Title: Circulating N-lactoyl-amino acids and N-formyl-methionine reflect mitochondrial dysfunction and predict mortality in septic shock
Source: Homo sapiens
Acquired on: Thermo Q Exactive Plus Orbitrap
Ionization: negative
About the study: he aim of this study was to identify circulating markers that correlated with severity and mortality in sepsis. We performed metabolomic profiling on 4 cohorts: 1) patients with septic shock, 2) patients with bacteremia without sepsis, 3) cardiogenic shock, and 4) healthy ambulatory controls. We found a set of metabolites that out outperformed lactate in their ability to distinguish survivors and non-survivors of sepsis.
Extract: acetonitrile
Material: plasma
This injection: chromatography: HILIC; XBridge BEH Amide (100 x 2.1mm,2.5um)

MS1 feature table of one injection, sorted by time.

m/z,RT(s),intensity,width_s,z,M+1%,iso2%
294.090,95,1.8e5,7,-,-,-
387.185,95,1.8e5,5,-,-,-
368.126,95,1.5e5,6,-,-,-
366.111,95,1.4e5,12,-,-,-
265.075,95,1.2e5,9,-,-,-
250.100,95,9.0e4,7,-,-,-
342.111,95,6.8e4,11,-,-,-
82.954,96,1.3e6,5,-,-,-
224.971,96,1.2e6,7,-,-,-
183.103,96,1.1e6,6,-,-,-
353.127,96,1.1e6,14,1,14,-
98.025,96,1.1e6,7,-,-,-
266.131,96,1.0e6,7,1,13,-
211.134,96,9.5e5,3,-,-,-
96.021,96,7.9e5,3,-,-,-
431.211,96,7.2e5,5,1,16,-
689.252,96,6.9e5,3,1,42,-
128.035,96,6.9e5,5,-,-,-
163.040,96,6.4e5,3,-,-,-
187.049,96,6.2e5,3,-,-,-
231.099,96,5.8e5,3,-,-,-
885.550,96,4.9e5,3,-,-,-
199.098,96,4.8e5,5,-,-,-
759.566,96,4.8e5,5,-,-,-
113.012,96,4.6e5,3,-,-,-
202.051,96,4.4e5,5,-,-,-
82.017,96,4.3e5,3,-,-,-
262.046,96,4.2e5,3,-,-,-
84.951,96,4.1e5,6,-,-,-
247.071,96,3.7e5,8,-,-,-
453.177,96,3.7e5,3,-,-,-
233.067,96,3.4e5,3,-,-,-
243.197,96,3.0e5,12,-,-,-
258.113,96,2.8e5,3,-,-,-
181.087,96,2.5e5,5,-,-,-
150.031,96,2.5e5,3,-,-,-
173.118,96,2.4e5,7,-,-,-
124.015,96,2.3e5,3,-,-,-
443.175,96,2.3e5,5,-,-,-
109.041,96,2.2e5,11,-,-,-
346.098,96,2.2e5,5,-,-,-
81.022,96,2.1e5,3,-,-,-
290.034,96,2.0e5,5,-,-,-
189.052,96,1.9e5,7,-,-,-
139.051,96,1.9e5,5,-,-,-
120.996,96,1.8e5,3,-,-,-
169.049,96,1.5e5,5,-,-,-
201.150,96,1.5e5,3,-,-,-
124.991,96,1.4e5,7,-,-,-
285.146,96,1.3e5,6,-,-,-
792.576,96,1.3e5,7,-,-,-
134.061,96,1.2e5,5,-,-,-
163.076,96,1.2e5,7,-,-,-
847.625,96,1.0e5,15,-,-,-
199.134,96,7.8e4,8,-,-,-
398.137,98,1.3e6,6,-,-,-
761.582,98,5.7e5,6,-,-,-
134.895,98,4.7e5,6,-,-,-
255.080,98,4.1e5,7,-,-,-
294.126,98,3.8e5,5,-,-,-
277.145,98,2.9e5,6,-,-,-
208.976,98,2.7e5,8,-,-,-
498.290,98,2.3e5,4,-,-,-
249.007,98,2.2e5,11,-,-,-
209.118,98,2.1e5,8,-,-,-
356.126,98,1.8e5,16,-,-,-
255.088,98,1.3e5,12,-,-,-
466.200,98,1.3e5,5,-,-,-
312.100,98,1.1e5,13,-,-,-
108.045,98,1.1e5,11,-,-,-
437.218,98,1.0e5,4,-,-,-
234.105,98,9.6e4,9,-,-,-
144.067,98,7.6e4,14,-,-,-
263.129,99,6.7e5,7,1,15,-
440.183,99,3.4e5,13,1,29,-
423.239,99,3.3e5,5,-,-,-
211.059,99,2.0e5,13,-,-,-
468.179,99,1.7e5,4,-,-,-
372.122,99,1.6e5,19,-,-,-
282.026,99,8.1e4,9,-,-,-
384.121,99,7.8e4,16,-,-,-
820.562,99,5.8e4,7,-,-,-
159.103,100,1.0e6,18,-,-,-
247.082,100,7.9e5,14,-,-,-
221.083,100,7.9e5,8,2,28,-
136.007,100,4.2e5,8,-,-,-
85.030,100,1.7e5,29,-,-,-
222.113,100,1.6e5,5,-,-,-
160.025,100,8.4e4,9,-,-,-
197.082,100,6.5e4,9,-,-,-
373.152,100,5.7e4,7,-,-,-
336.055,101,5.1e5,6,1,16,-
141.092,101,4.9e5,16,-,-,-
547.126,101,4.5e5,4,-,-,-
461.997,101,4.3e5,11,-,-,-
455.029,101,4.2e5,4,-,-,-
460.119,101,3.8e5,5,-,-,-
457.026,101,3.5e5,4,-,-,-
162.023,101,2.7e5,5,-,-,-
105.973,101,2.5e5,4,-,-,-
395.007,101,2.2e5,4,-,-,-
397.004,101,2.2e5,4,-,-,-
336.160,101,1.5e5,6,-,-,-
113.036,101,1.5e5,15,-,-,-
261.059,101,1.5e5,6,-,-,-
584.187,101,1.2e5,4,-,-,-
459.023,101,1.2e5,4,-,-,-
165.071,101,1.2e5,5,-,-,-
200.093,101,1.0e5,5,-,-,-
110.976,101,8.5e4,9,-,-,-
385.081,101,6.4e4,8,-,-,-
225.008,101,6.0e4,9,-,-,-
135.045,101,5.4e4,25,-,-,-
580.362,102,8.7e5,5,1,31,-
582.378,102,7.9e5,6,1,33,-
403.091,102,2.1e5,7,-,-,-
602.347,102,2.0e5,5,-,-,-
563.347,102,1.4e5,5,-,-,-
191.010,102,1.3e5,5,-,-,-
146.966,103,1.2e6,6,-,-,-
537.331,103,7.2e5,5,1,31,-
578.347,103,4.6e5,5,1,32,-
557.321,103,4.1e5,5,1,24,-
524.278,103,3.6e5,5,-,-,-
329.090,103,3.2e5,9,1,13,-
357.085,103,2.3e5,8,-,-,-
449.255,103,2.3e5,4,-,-,-
556.326,103,1.4e5,5,-,-,-
819.552,103,7.7e4,9,-,-,-
163.025,103,6.9e4,9,-,-,-
479.177,103,6.7e4,18,-,-,-
540.331,103,6.2e4,5,-,-,-
369.085,103,5.9e4,7,-,-,-
847.581,103,5.6e4,7,-,-,-
480.310,105,5.5e5,6,1,26,-
255.631,105,4.5e5,6,2,27,-
500.279,105,3.3e5,6,1,26,-
161.914,105,1.5e5,7,-,-,-
419.122,105,1.3e5,7,-,-,-
552.331,105,1.2e5,5,-,-,-
345.085,105,9.2e4,8,-,-,-
110.958,105,9.2e4,11,-,-,-
343.070,105,7.4e4,8,-,-,-
375.096,105,7.0e4,11,-,-,-
371.101,105,6.1e4,8,-,-,-
135.056,105,5.8e4,22,-,-,-
413.096,105,5.4e4,6,-,-,-
112.052,105,4.6e4,21,-,-,-
433.101,106,4.7e5,8,1,18,-
478.294,106,3.2e5,7,1,28,-
247.003,106,1.4e5,12,-,-,-
821.567,106,1.1e5,11,1,54,-
162.940,106,8.3e4,6,-,-,-
394.056,107,2.9e5,8,-,-,-
435.117,107,1.6e5,7,-,-,-
136.892,107,1.3e5,20,-,-,-
451.112,107,6.2e4,6,-,-,-
426.214,107,6.1e4,9,-,-,-
214.033,107,5.2e4,9,-,-,-
263.023,108,5.9e5,14,1,10,-
452.278,108,3.1e5,6,1,22,-
191.056,108,2.3e5,12,-,-,-
476.278,108,1.9e5,6,-,-,-
399.141,108,1.2e5,13,-,-,-
85.005,109,6.3e5,28,-,-,-
117.030,109,4.8e5,11,-,-,-
438.138,109,2.5e5,8,-,-,-
213.125,109,1.2e5,8,-,-,-
169.018,109,1.0e5,13,-,-,-
223.065,109,1.0e5,12,-,-,-
153.019,109,1.0e5,20,-,-,-
216.034,109,9.5e4,14,-,-,-
525.071,109,7.5e4,5,-,-,-
664.289,109,7.2e4,9,-,-,-
432.981,109,7.1e4,5,-,-,-
200.056,109,6.9e4,9,-,-,-
140.035,109,6.2e4,10,-,-,-
131.035,109,6.2e4,23,-,-,-
430.984,109,6.1e4,5,-,-,-
210.088,109,5.8e4,8,-,-,-
124.007,109,5.7e4,7,-,-,-
235.101,109,5.4e4,9,-,-,-
116.043,111,6.6e5,5,-,-,-
751.172,111,2.2e5,9,1,36,33
127.076,111,2.1e5,14,-,-,-
239.093,111,2.0e5,14,-,-,-
749.175,111,1.9e5,10,-,-,-
547.126,111,1.2e5,6,-,-,-
157.051,111,1.2e5,16,-,-,-
138.020,111,6.2e4,22,-,-,-
196.098,111,6.1e4,12,-,-,-
399.002,111,6.0e4,12,-,-,-
166.015,111,6.0e4,15,-,-,-
686.232,111,5.2e4,6,-,-,-
627.227,112,1.2e6,14,1,34,9
268.997,112,7.6e5,13,-,-,-
113.097,112,7.6e5,10,1,10,-
471.198,112,7.1e5,9,1,27,-
78.595,112,5.6e5,5,-,-,-
331.061,112,2.4e5,10,-,-,-
